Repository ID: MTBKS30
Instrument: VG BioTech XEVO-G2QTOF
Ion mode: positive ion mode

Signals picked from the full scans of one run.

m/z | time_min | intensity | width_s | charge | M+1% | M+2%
651.201 | 4.92 | 5.1e2 | 1 | - | - | -
305.244 | 4.92 | 4.9e2 | 2 | - | - | -
498.252 | 4.92 | 8.4e2 | 1 | 1 | 22 | -
690.229 | 4.93 | 1.2e3 | 1 | - | - | -
609.153 | 4.93 | 6.0e2 | 1 | - | - | -
377.288 | 4.93 | 6.1e2 | 3 | - | - | -
337.163 | 4.93 | 4.4e2 | 3 | - | - | -
403.175 | 4.93 | 1.2e3 | 2 | - | - | -
1129.431 | 4.93 | 8.9e2 | 2 | - | - | -
913.405 | 4.93 | 6.4e2 | 1 | 1 | 56 | -
325.115 | 4.93 | 6.3e2 | 1 | - | - | -
1128.468 | 4.93 | 4.4e2 | 1 | - | - | -
149.132 | 4.93 | 5.0e2 | 2 | - | - | -
173.131 | 4.93 | 4.5e2 | 3 | - | - | -
913.397 | 4.94 | 7.6e2 | 1 | - | - | -
357.267 | 4.94 | 5.7e2 | 1 | - | - | -
656.182 | 4.94 | 6.0e2 | 1 | - | - | -
231.049 | 4.94 | 4.7e2 | 1 | - | - | -
339.253 | 4.94 | 9.0e2 | 3 | - | - | -
321.242 | 4.94 | 7.6e2 | 3 | - | - | -
527.193 | 4.94 | 6.6e2 | 2 | - | - | -
251.135 | 4.94 | 5.6e2 | 1 | - | - | -
134.104 | 4.94 | 5.0e2 | 3 | - | - | -
497.169 | 4.94 | 4.4e2 | 1 | - | - | -
321.239 | 4.94 | 8.3e2 | 1 | - | - | -
127.038 | 4.94 | 4.8e2 | 2 | - | - | -
519.182 | 4.94 | 1.4e3 | 2 | - | - | -
503.269 | 4.94 | 7.1e2 | 1 | 1 | 27 | -
163.039 | 4.94 | 1.0e3 | 3 | - | - | -
526.286 | 4.94 | 4.9e2 | 1 | - | - | -
527.179 | 4.95 | 5.2e2 | 1 | - | - | -
301.167 | 4.95 | 4.4e2 | 3 | - | - | -
650.209 | 4.95 | 1.1e3 | 1 | - | - | -
325.116 | 4.95 | 5.9e2 | 1 | - | - | -
315.142 | 4.95 | 1.0e3 | 3 | - | - | -
157.122 | 4.95 | 1.0e3 | 3 | - | - | -
325.112 | 4.95 | 8.8e2 | 1 | - | - | -
207.137 | 4.95 | 4.3e2 | 3 | - | - | -
650.217 | 4.96 | 6.9e2 | 2 | - | - | -
662.243 | 4.96 | 5.9e2 | 0 | - | - | -
503.261 | 4.96 | 5.1e2 | 1 | - | - | -
498.263 | 4.96 | 7.5e2 | 1 | - | - | -
325.106 | 4.96 | 5.9e2 | 0 | - | - | -
251.140 | 4.96 | 5.1e2 | 2 | - | - | -
498.242 | 4.96 | 4.3e2 | 1 | - | - | -
340.188 | 4.96 | 4.5e2 | 1 | - | - | -
527.185 | 4.96 | 4.2e2 | 1 | - | - | -
502.261 | 4.97 | 7.4e2 | 1 | - | - | -
158.961 | 4.97 | 8.2e2 | 5 | - | - | -
622.270 | 4.97 | 5.5e2 | 2 | 1 | 35 | -
690.223 | 4.97 | 1.0e3 | 2 | - | - | -
111.020 | 4.97 | 5.8e2 | 4 | - | - | -
678.257 | 4.97 | 9.0e2 | 2 | - | - | -
411.240 | 4.97 | 4.9e2 | 1 | - | - | -
158.002 | 4.97 | 4.4e2 | 4 | - | - | -
177.054 | 4.97 | 4.3e2 | 3 | - | - | -
622.246 | 4.97 | 7.6e2 | 2 | 1 | 22 | -
495.169 | 4.97 | 6.5e2 | 1 | - | - | -
459.219 | 4.98 | 7.6e2 | 1 | - | - | -
211.169 | 4.98 | 1.0e3 | 3 | - | - | -
648.288 | 4.98 | 4.6e2 | 2 | - | - | -
411.234 | 4.98 | 8.2e2 | 1 | - | - | -
207.068 | 4.98 | 5.0e2 | 2 | - | - | -
690.230 | 4.99 | 9.5e2 | 2 | - | - | -
233.189 | 4.99 | 4.8e2 | 2 | - | - | -
411.239 | 4.99 | 7.2e2 | 1 | 1 | 36 | -
777.270 | 5.00 | 5.8e2 | 0 | - | - | -
777.244 | 5.00 | 6.8e2 | 1 | - | - | -
834.266 | 5.00 | 6.0e2 | 1 | - | - | -
529.201 | 5.00 | 4.9e2 | 1 | - | - | -
630.285 | 5.01 | 7.5e2 | 1 | 1 | 45 | -
511.199 | 5.01 | 4.3e2 | 1 | - | - | -
609.167 | 5.01 | 6.6e2 | 1 | - | - | -
449.108 | 5.01 | 4.9e2 | 1 | - | - | -
529.210 | 5.01 | 8.7e2 | 1 | - | - | -
778.270 | 5.02 | 6.4e2 | 0 | 1 | 35 | -
662.245 | 5.02 | 7.6e2 | 3 | 1 | 35 | -
778.258 | 5.02 | 8.6e2 | 1 | 1 | 26 | -
207.065 | 5.02 | 6.6e2 | 2 | - | - | -
610.159 | 5.03 | 5.1e2 | 1 | - | - | -
1152.349 | 5.03 | 4.6e2 | 1 | - | - | -
466.679 | 5.03 | 5.5e2 | 2 | - | - | -
589.149 | 5.03 | 4.8e2 | 1 | - | - | -
1249.298 | 5.04 | 1.2e3 | 1 | - | - | -
344.149 | 5.04 | 1.0e3 | 3 | - | - | -
627.153 | 5.04 | 9.9e2 | 1 | - | - | -
249.183 | 5.04 | 4.5e2 | 1 | - | - | -
471.283 | 5.04 | 4.4e2 | 2 | - | - | -
435.256 | 5.04 | 5.3e2 | 1 | - | - | -
646.265 | 5.04 | 4.6e2 | 3 | - | - | -
219.174 | 5.04 | 8.9e2 | 3 | - | - | -
175.147 | 5.04 | 7.3e2 | 3 | - | - | -
589.138 | 5.04 | 5.2e2 | 1 | - | - | -
666.189 | 5.04 | 4.4e2 | 1 | - | - | -
1170.354 | 5.04 | 7.2e2 | 3 | - | - | -
628.163 | 5.04 | 4.8e2 | 3 | - | - | -
546.203 | 5.05 | 1.0e3 | 1 | - | - | -
201.163 | 5.05 | 9.7e2 | 3 | - | - | -
1169.323 | 5.05 | 4.5e2 | 1 | - | - | -
1250.313 | 5.05 | 9.0e2 | 3 | 1 | 70 | -
357.262 | 5.05 | 7.1e2 | 2 | - | - | -
1249.273 | 5.05 | 6.4e2 | 1 | - | - | -
1152.372 | 5.05 | 5.3e2 | 1 | - | - | -
497.165 | 5.05 | 5.0e2 | 3 | - | - | -
529.196 | 5.05 | 1.4e3 | 2 | - | - | -
435.251 | 5.05 | 7.6e2 | 2 | - | - | -
321.242 | 5.05 | 7.7e2 | 1 | - | - | -
159.116 | 5.05 | 5.0e2 | 3 | - | - | -
610.146 | 5.05 | 5.0e2 | 1 | - | - | -
491.171 | 5.05 | 1.2e3 | 3 | - | - | -
335.112 | 5.05 | 9.6e2 | 3 | - | - | -
339.255 | 5.05 | 5.5e2 | 1 | - | - | -
323.259 | 5.06 | 4.9e2 | 3 | - | - | -
301.214 | 5.06 | 4.5e2 | 1 | - | - | -
307.263 | 5.06 | 8.7e2 | 2 | - | - | -
471.273 | 5.06 | 8.0e2 | 2 | 1 | 32 | -
587.245 | 5.06 | 7.6e2 | 2 | 1 | 59 | -
467.171 | 5.06 | 6.7e2 | 2 | - | - | -
481.186 | 5.06 | 8.0e2 | 3 | - | - | -
453.263 | 5.06 | 6.9e2 | 3 | - | - | -
1251.323 | 5.06 | 6.2e2 | 1 | - | - | -
589.128 | 5.06 | 4.8e2 | 1 | - | - | -
1151.341 | 5.06 | 1.3e3 | 3 | 1 | 57 | 25
467.248 | 5.06 | 6.1e2 | 1 | - | - | -
1169.349 | 5.06 | 1.3e3 | 3 | - | - | -
604.258 | 5.06 | 1.0e3 | 2 | - | - | -
466.671 | 5.06 | 9.2e2 | 4 | - | - | -
547.208 | 5.06 | 5.3e2 | 1 | - | - | -
284.127 | 5.06 | 4.8e2 | 3 | - | - | -
666.182 | 5.06 | 4.6e2 | 2 | - | - | -
491.165 | 5.07 | 1.0e3 | 1 | - | - | -
610.148 | 5.07 | 5.8e2 | 2 | - | - | -
511.183 | 5.07 | 5.7e2 | 4 | - | - | -
482.185 | 5.07 | 4.4e2 | 1 | - | - | -
674.229 | 5.07 | 5.5e2 | 2 | - | - | -
589.146 | 5.07 | 5.3e2 | 2 | - | - | -
163.036 | 5.07 | 4.2e2 | 1 | - | - | -
632.266 | 5.07 | 1.0e3 | 0 | - | - | -
344.144 | 5.07 | 5.1e2 | 1 | - | - | -
1249.342 | 5.07 | 4.6e2 | 1 | - | - | -
589.135 | 5.08 | 6.1e2 | 2 | - | - | -
546.209 | 5.08 | 5.6e2 | 1 | - | - | -
249.148 | 5.08 | 1.0e3 | 3 | - | - | -
1151.329 | 5.08 | 7.4e2 | 1 | - | - | -
1249.297 | 5.08 | 6.1e2 | 1 | 1 | 47 | 73
1249.324 | 5.08 | 7.9e2 | 1 | - | - | -
633.283 | 5.08 | 4.3e2 | 2 | - | - | -
449.232 | 5.09 | 8.6e2 | 3 | - | - | -
306.637 | 5.09 | 4.9e2 | 1 | - | - | -
164.038 | 5.09 | 4.4e2 | 1 | - | - | -
560.270 | 5.09 | 5.1e2 | 1 | - | - | -
209.150 | 5.09 | 4.6e2 | 1 | - | - | -
725.376 | 5.09 | 1.1e3 | 1 | 1 | 64 | -
192.145 | 5.09 | 6.2e2 | 2 | - | - | -
268.134 | 5.10 | 6.2e2 | 1 | 1 | 24 | -
292.636 | 5.10 | 7.4e2 | 2 | - | - | -
609.163 | 5.10 | 7.8e2 | 1 | - | - | -
706.217 | 5.10 | 7.3e2 | 4 | - | - | -
1088.404 | 5.11 | 5.1e2 | 1 | - | - | -
1244.405 | 5.11 | 1.3e3 | 2 | 1 | 63 | -
1258.399 | 5.12 | 7.0e2 | 2 | - | - | -
648.173 | 5.12 | 5.8e2 | 0 | - | - | -
1264.419 | 5.12 | 4.5e2 | 1 | - | - | -
1088.434 | 5.12 | 5.1e2 | 1 | - | - | -
1259.905 | 5.12 | 5.0e2 | 2 | 2 | 144 | -
1263.423 | 5.12 | 5.2e2 | 2 | - | - | -
614.195 | 5.13 | 8.9e2 | 1 | 1 | 64 | -
1258.355 | 5.13 | 1.2e3 | 2 | - | - | -
1261.395 | 5.13 | 4.7e2 | 1 | 1 | 27 | -
1244.434 | 5.13 | 4.6e2 | 2 | - | - | -
1245.405 | 5.13 | 6.7e2 | 1 | 1 | 56 | -
1260.891 | 5.13 | 6.7e2 | 1 | - | - | -
1259.884 | 5.13 | 4.7e2 | 1 | - | - | -
528.204 | 5.13 | 5.7e2 | 1 | - | - | -
614.204 | 5.14 | 7.4e2 | 2 | - | - | -
158.961 | 5.14 | 4.8e2 | 5 | - | - | -
307.263 | 5.14 | 7.0e2 | 2 | 1 | 20 | -
339.254 | 5.14 | 4.5e2 | 2 | - | - | -
528.191 | 5.14 | 4.3e2 | 1 | - | - | -
613.180 | 5.15 | 8.5e2 | 1 | - | - | -
625.156 | 5.15 | 7.9e2 | 0 | - | - | -
511.186 | 5.15 | 9.7e2 | 2 | - | - | -
463.175 | 5.15 | 5.3e2 | 2 | - | - | -
449.104 | 5.15 | 4.6e2 | 1 | - | - | -
1018.341 | 5.15 | 4.4e2 | 1 | - | - | -
650.174 | 5.15 | 5.5e2 | 1 | - | - | -
642.183 | 5.16 | 7.6e2 | 3 | 1 | 33 | -
1115.304 | 5.16 | 5.4e2 | 1 | 1 | 56 | -
625.163 | 5.16 | 5.4e2 | 1 | 1 | 29 | -
609.161 | 5.16 | 6.5e2 | 2 | - | - | -
537.212 | 5.16 | 5.3e2 | 1 | 1 | 50 | -
663.116 | 5.16 | 5.1e2 | 1 | - | - | -
511.189 | 5.16 | 1.1e3 | 3 | - | - | -
1017.351 | 5.16 | 9.7e2 | 2 | 1 | 63 | -
649.177 | 5.17 | 1.3e3 | 3 | 1 | 35 | -
590.141 | 5.17 | 7.7e2 | 3 | - | - | -
177.054 | 5.17 | 1.1e3 | 2 | 1 | 15 | -
609.152 | 5.17 | 7.8e2 | 3 | 1 | 26 | -
650.178 | 5.17 | 4.9e2 | 1 | - | - | -
708.236 | 5.17 | 4.4e2 | 1 | 1 | 52 | -
642.190 | 5.18 | 7.1e2 | 2 | - | - | -
627.271 | 5.18 | 1.1e3 | 1 | - | - | -
618.274 | 5.18 | 5.5e2 | 1 | - | - | -
621.357 | 5.18 | 7.6e2 | 2 | - | - | -
463.178 | 5.18 | 4.7e2 | 2 | - | - | -
628.275 | 5.18 | 5.5e2 | 1 | - | - | -
158.960 | 5.18 | 5.0e2 | 3 | - | - | -
482.185 | 5.19 | 5.4e2 | 2 | 1 | 29 | -
219.173 | 5.19 | 4.6e2 | 4 | - | - | -
708.227 | 5.19 | 5.3e2 | 2 | - | - | -
630.276 | 5.19 | 5.2e2 | 4 | - | - | -
201.162 | 5.19 | 6.2e2 | 3 | - | - | -
511.184 | 5.19 | 5.9e2 | 0 | - | - | -
239.128 | 5.20 | 1.1e3 | 3 | 1 | 17 | -
111.019 | 5.20 | 4.8e2 | 3 | - | - | -
645.265 | 5.20 | 1.0e3 | 3 | - | - | -
690.219 | 5.20 | 5.5e2 | 4 | - | - | -
589.128 | 5.20 | 5.0e2 | 2 | - | - | -
648.261 | 5.23 | 5.6e2 | 1 | - | - | -
706.217 | 5.23 | 8.5e2 | 3 | 1 | 31 | -
305.244 | 5.23 | 5.2e2 | 1 | - | - | -
439.288 | 5.23 | 4.5e2 | 1 | - | - | -
323.256 | 5.23 | 4.4e2 | 3 | - | - | -
594.150 | 5.24 | 5.8e2 | 1 | - | - | -
1117.327 | 5.24 | 4.6e2 | 1 | 1 | 85 | -
339.252 | 5.24 | 4.8e2 | 1 | - | - | -
1117.342 | 5.24 | 5.8e2 | 2 | 1 | 68 | -
1139.371 | 5.25 | 1.2e3 | 1 | - | - | -
305.247 | 5.25 | 6.5e2 | 3 | - | - | -
627.174 | 5.25 | 6.3e2 | 1 | - | - | -
466.187 | 5.25 | 5.3e2 | 1 | - | - | -
201.166 | 5.25 | 4.5e2 | 1 | - | - | -
881.276 | 5.25 | 4.7e2 | 1 | - | - | -
1217.306 | 5.25 | 5.4e2 | 1 | - | - | -
323.263 | 5.25 | 4.9e2 | 1 | - | - | -
692.221 | 5.25 | 4.3e2 | 2 | - | - | -
513.214 | 5.26 | 5.6e2 | 1 | - | - | -
339.255 | 5.26 | 4.7e2 | 1 | - | - | -
1119.378 | 5.26 | 8.8e2 | 2 | - | - | -
466.203 | 5.26 | 8.3e2 | 1 | - | - | -
597.217 | 5.26 | 6.2e2 | 1 | - | - | -
762.252 | 5.27 | 1.1e3 | 1 | - | - | -
598.202 | 5.27 | 4.5e2 | 3 | 1 | 56 | -
449.199 | 5.27 | 6.6e2 | 3 | - | - | -
662.228 | 5.27 | 6.1e2 | 1 | - | - | -
1119.350 | 5.27 | 1.2e3 | 3 | - | - | -
1040.407 | 5.27 | 4.5e2 | 4 | - | - | -
345.152 | 5.27 | 1.4e3 | 3 | - | - | -
475.177 | 5.27 | 8.0e2 | 2 | - | - | -
573.143 | 5.27 | 8.0e2 | 2 | - | - | -
495.196 | 5.27 | 6.5e2 | 2 | - | - | -
467.242 | 5.27 | 4.7e2 | 1 | - | - | -
763.258 | 5.27 | 4.2e2 | 2 | - | - | -
636.322 | 5.27 | 1.3e3 | 3 | 1 | 45 | -
467.167 | 5.27 | 7.9e2 | 1 | - | - | -
632.185 | 5.27 | 5.5e2 | 2 | - | - | -
597.196 | 5.28 | 1.0e3 | 1 | - | - | -
207.065 | 5.28 | 6.8e2 | 7 | 1 | 14 | -
287.236 | 5.28 | 5.2e2 | 4 | - | - | -
1039.409 | 5.28 | 5.0e2 | 2 | - | - | -
513.197 | 5.28 | 1.0e3 | 1 | - | - | -
269.228 | 5.28 | 6.4e2 | 3 | - | - | -
177.055 | 5.28 | 1.1e3 | 3 | - | - | -
1120.375 | 5.28 | 5.7e2 | 2 | - | - | -
467.174 | 5.28 | 9.3e2 | 2 | - | - | -
1120.360 | 5.28 | 6.3e2 | 4 | 1 | 67 | -
662.233 | 5.28 | 6.0e2 | 3 | - | - | -
1039.392 | 5.29 | 7.2e2 | 4 | - | - | -
646.247 | 5.29 | 6.8e2 | 2 | - | - | -
345.157 | 5.30 | 6.0e2 | 1 | - | - | -
467.234 | 5.30 | 4.9e2 | 1 | - | - | -
693.245 | 5.30 | 4.8e2 | 3 | 1 | 31 | -
636.330 | 5.30 | 6.0e2 | 1 | - | - | -
1218.302 | 5.30 | 5.1e2 | 2 | - | - | -
692.240 | 5.31 | 1.1e3 | 2 | - | - | -
611.182 | 5.31 | 8.3e2 | 2 | - | - | -
1039.407 | 5.31 | 6.8e2 | 2 | - | - | -
1140.357 | 5.31 | 6.8e2 | 1 | - | - | -
534.255 | 5.31 | 4.3e2 | 1 | 1 | 48 | -
632.176 | 5.31 | 4.2e2 | 2 | 1 | 43 | -
177.055 | 5.31 | 6.0e2 | 1 | - | - | -
314.142 | 5.31 | 5.1e2 | 1 | - | - | -
301.217 | 5.31 | 4.9e2 | 3 | - | - | -
627.266 | 5.31 | 4.2e2 | 1 | - | - | -
627.291 | 5.31 | 6.8e2 | 1 | - | - | -
467.176 | 5.31 | 8.0e2 | 1 | - | - | -
1140.377 | 5.31 | 7.0e2 | 0 | - | - | -
314.138 | 5.31 | 6.7e2 | 1 | - | - | -
475.174 | 5.32 | 6.8e2 | 1 | - | - | -
646.260 | 5.32 | 5.5e2 | 1 | 1 | 36 | -
632.222 | 5.32 | 5.6e2 | 2 | - | - | -
692.258 | 5.32 | 5.3e2 | 1 | - | - | -
627.281 | 5.32 | 9.1e2 | 1 | - | - | -
692.228 | 5.32 | 5.7e2 | 1 | - | - | -
565.210 | 5.32 | 5.0e2 | 1 | - | - | -
465.226 | 5.32 | 4.6e2 | 1 | - | - | -
632.272 | 5.32 | 4.5e2 | 1 | - | - | -
610.707 | 5.32 | 6.8e2 | 1 | 1 | 44 | -
692.240 | 5.33 | 5.9e2 | 1 | - | - | -
1139.356 | 5.33 | 7.7e2 | 1 | - | - | -
454.267 | 5.33 | 5.4e2 | 0 | - | - | -
737.360 | 5.33 | 8.6e2 | 1 | - | - | -
301.216 | 5.33 | 6.7e2 | 1 | - | - | -
209.153 | 5.34 | 7.7e2 | 3 | - | - | -
646.260 | 5.34 | 4.8e2 | 1 | - | - | -
552.246 | 5.34 | 1.3e3 | 1 | - | - | -
610.720 | 5.34 | 8.1e2 | 1 | 2 | 59 | -
307.170 | 5.34 | 6.0e2 | 2 | - | - | -
491.168 | 5.34 | 5.8e2 | 2 | - | - | -
137.095 | 5.34 | 4.4e2 | 3 | - | - | -
612.263 | 5.34 | 1.2e3 | 3 | 1 | 44 | -
454.266 | 5.34 | 8.3e2 | 2 | 1 | 30 | -
738.355 | 5.34 | 5.8e2 | 2 | - | - | -
201.166 | 5.34 | 6.0e2 | 3 | - | - | -
719.323 | 5.34 | 5.7e2 | 2 | - | - | -
428.193 | 5.35 | 9.1e2 | 3 | - | - | -
314.139 | 5.35 | 4.8e2 | 1 | - | - | -
529.203 | 5.35 | 4.3e2 | 1 | - | - | -
201.163 | 5.35 | 5.8e2 | 3 | - | - | -
363.110 | 5.35 | 4.4e2 | 1 | - | - | -
125.060 | 5.35 | 5.7e2 | 3 | - | - | -
646.253 | 5.35 | 4.5e2 | 1 | - | - | -
202.117 | 5.35 | 4.8e2 | 3 | - | - | -
738.341 | 5.35 | 1.0e3 | 3 | - | - | -
247.169 | 5.35 | 8.6e2 | 2 | - | - | -
650.191 | 5.35 | 8.0e2 | 2 | 1 | 27 | -
719.334 | 5.35 | 5.4e2 | 2 | - | - | -
554.237 | 5.35 | 5.3e2 | 1 | - | - | -
301.216 | 5.35 | 9.8e2 | 2 | 1 | 33 | -
674.217 | 5.35 | 4.6e2 | 1 | - | - | -
662.222 | 5.36 | 7.0e2 | 1 | - | - | -
276.623 | 5.36 | 6.1e2 | 1 | - | - | -
554.255 | 5.36 | 5.8e2 | 1 | - | - | -
557.223 | 5.36 | 4.6e2 | 4 | - | - | -
484.206 | 5.36 | 9.4e2 | 3 | - | - | -
655.189 | 5.36 | 5.8e2 | 3 | 1 | 24 | 48
287.235 | 5.36 | 8.5e2 | 1 | - | - | -
662.245 | 5.36 | 4.4e2 | 1 | - | - | -
269.226 | 5.37 | 1.0e3 | 2 | 1 | 22 | -
673.224 | 5.37 | 4.6e2 | 1 | - | - | -
725.375 | 5.37 | 8.9e2 | 2 | - | - | -
738.332 | 5.37 | 5.5e2 | 1 | - | - | -
662.228 | 5.37 | 8.7e2 | 1 | - | - | -
554.256 | 5.37 | 6.8e2 | 1 | - | - | -
239.130 | 5.37 | 6.2e2 | 2 | - | - | -
441.303 | 5.38 | 8.1e2 | 1 | - | - | -
175.147 | 5.38 | 4.5e2 | 1 | - | - | -
631.272 | 5.38 | 8.9e2 | 1 | 1 | 46 | -
169.086 | 5.38 | 6.0e2 | 4 | - | - | -
441.291 | 5.39 | 4.6e2 | 1 | 1 | 27 | -
158.961 | 5.39 | 5.0e2 | 5 | - | - | -
648.417 | 5.41 | 7.4e2 | 2 | - | - | -
158.002 | 5.41 | 5.9e2 | 1 | - | - | -
491.171 | 5.41 | 5.1e2 | 1 | 1 | 41 | -
111.020 | 5.41 | 5.0e2 | 3 | - | - | -
609.162 | 5.41 | 8.4e2 | 1 | - | - | -
673.212 | 5.41 | 6.4e2 | 3 | - | - | -
567.211 | 5.41 | 7.2e2 | 1 | - | - | -
158.964 | 5.41 | 5.1e2 | 1 | - | - | -
497.223 | 5.41 | 4.7e2 | 1 | - | - | -
207.063 | 5.42 | 5.4e2 | 1 | - | - | -
692.233 | 5.42 | 6.8e2 | 2 | 1 | 22 | -
515.239 | 5.42 | 4.4e2 | 1 | - | - | -
672.218 | 5.42 | 1.2e3 | 1 | 1 | 55 | -
579.190 | 5.42 | 5.0e2 | 2 | - | - | -
288.057 | 5.42 | 8.4e2 | 2 | - | - | -
678.255 | 5.42 | 6.9e2 | 1 | 1 | 44 | -
641.213 | 5.42 | 5.2e2 | 0 | - | - | -
593.180 | 5.42 | 9.3e2 | 0 | - | - | -
514.235 | 5.42 | 7.6e2 | 2 | - | - | -
656.221 | 5.42 | 5.7e2 | 2 | 1 | 30 | -
512.233 | 5.43 | 6.5e2 | 2 | - | - | -
219.176 | 5.43 | 5.4e2 | 1 | - | - | -
691.236 | 5.43 | 6.4e2 | 2 | - | - | -
566.212 | 5.43 | 1.2e3 | 3 | - | - | -
201.164 | 5.43 | 4.7e2 | 3 | - | - | -
207.065 | 5.43 | 4.4e2 | 3 | - | - | -
495.210 | 5.43 | 9.3e2 | 2 | 1 | 36 | 19
541.223 | 5.43 | 8.3e2 | 2 | - | - | -
568.220 | 5.44 | 5.4e2 | 1 | 1 | 31 | -
583.225 | 5.44 | 4.6e2 | 2 | - | - | -
314.137 | 5.44 | 6.2e2 | 1 | - | - | -
541.218 | 5.44 | 5.8e2 | 1 | - | - | -
1165.371 | 5.44 | 9.0e2 | 1 | 1 | 61 | -
191.146 | 5.45 | 4.7e2 | 1 | - | - | -
640.206 | 5.45 | 1.1e3 | 1 | - | - | -
566.221 | 5.45 | 1.0e3 | 1 | - | - | -
568.211 | 5.45 | 7.5e2 | 2 | - | - | -
1250.339 | 5.45 | 6.5e2 | 1 | - | - | -
169.085 | 5.45 | 5.5e2 | 3 | - | - | -
1153.382 | 5.45 | 4.7e2 | 1 | - | - | -
627.145 | 5.45 | 6.3e2 | 1 | - | - | -
628.177 | 5.45 | 4.4e2 | 1 | - | - | -
667.190 | 5.45 | 7.1e2 | 2 | - | - | -
495.219 | 5.46 | 6.1e2 | 1 | - | - | -
638.210 | 5.46 | 4.5e2 | 1 | - | - | -
547.192 | 5.46 | 4.3e2 | 0 | - | - | -
1170.375 | 5.46 | 9.5e2 | 1 | - | - | -
466.265 | 5.46 | 8.0e2 | 3 | - | - | -
1166.398 | 5.46 | 4.7e2 | 1 | - | - | -
